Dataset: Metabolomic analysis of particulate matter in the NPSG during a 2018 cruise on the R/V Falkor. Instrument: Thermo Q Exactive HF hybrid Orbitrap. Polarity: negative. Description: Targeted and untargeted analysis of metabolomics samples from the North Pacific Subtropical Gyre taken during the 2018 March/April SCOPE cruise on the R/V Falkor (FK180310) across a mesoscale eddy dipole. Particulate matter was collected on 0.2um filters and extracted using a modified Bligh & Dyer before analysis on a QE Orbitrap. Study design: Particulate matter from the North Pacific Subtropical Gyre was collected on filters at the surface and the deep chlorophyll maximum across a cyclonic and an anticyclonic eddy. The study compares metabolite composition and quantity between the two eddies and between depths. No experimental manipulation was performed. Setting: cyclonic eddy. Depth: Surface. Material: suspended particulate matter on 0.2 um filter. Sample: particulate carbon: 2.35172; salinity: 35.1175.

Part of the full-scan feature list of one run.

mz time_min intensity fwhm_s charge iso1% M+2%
97.010 13.06 5.8e5 8 - - -
95.983 13.06 4.0e5 7 - - -
97.049 13.07 3.2e5 13 - - -
236.883 13.12 4.6e5 7 - - -
505.856 13.13 6.5e5 18 - - -
317.861 13.13 3.0e5 9 - - -
332.838 13.15 5.4e5 29 - - -
337.906 13.15 3.9e5 49 - - -
390.863 13.16 5.6e5 20 - - -
198.927 13.16 5.6e5 17 - - -
294.891 13.18 4.6e5 25 - - -
198.919 13.21 6.8e5 29 - - -
140.976 13.21 5.8e5 16 - - -
620.850 13.21 5.5e5 14 - - -
178.912 13.21 3.2e5 13 - - -
407.889 13.22 5.3e5 12 - - -
735.845 13.22 4.2e5 15 - - -
96.994 13.22 3.9e5 16 - - -
227.321 13.24 5.8e5 15 - - -
195.629 13.24 3.5e5 13 - - -
60.869 13.25 4.6e5 18 - - -
80.964 13.25 4.2e5 25 - - -
254.894 13.29 2.2e5 8 - - -
316.872 13.30 6.3e5 15 - - -
111.946 13.30 4.8e5 7 - - -
97.047 13.32 5.2e5 14 - - -
96.923 13.33 3.9e5 9 - - -
96.981 13.35 4.8e5 8 - - -
130.040 13.36 4.8e5 7 - - -
134.035 13.38 6.1e5 7 - - -
194.978 13.38 1.9e5 9 - - -
236.884 13.39 2.9e5 28 - - -
194.228 13.39 2.4e5 6 - - -
60.869 13.41 6.5e5 10 - - -
157.051 13.41 3.0e5 7 - - -
232.874 13.42 5.7e5 35 - - -
98.966 13.50 5.6e5 56 - - -
61.036 13.55 2.9e5 28 - - -
76.969 13.56 3.3e5 174 - - -
217.897 13.58 3.5e5 22 - - -
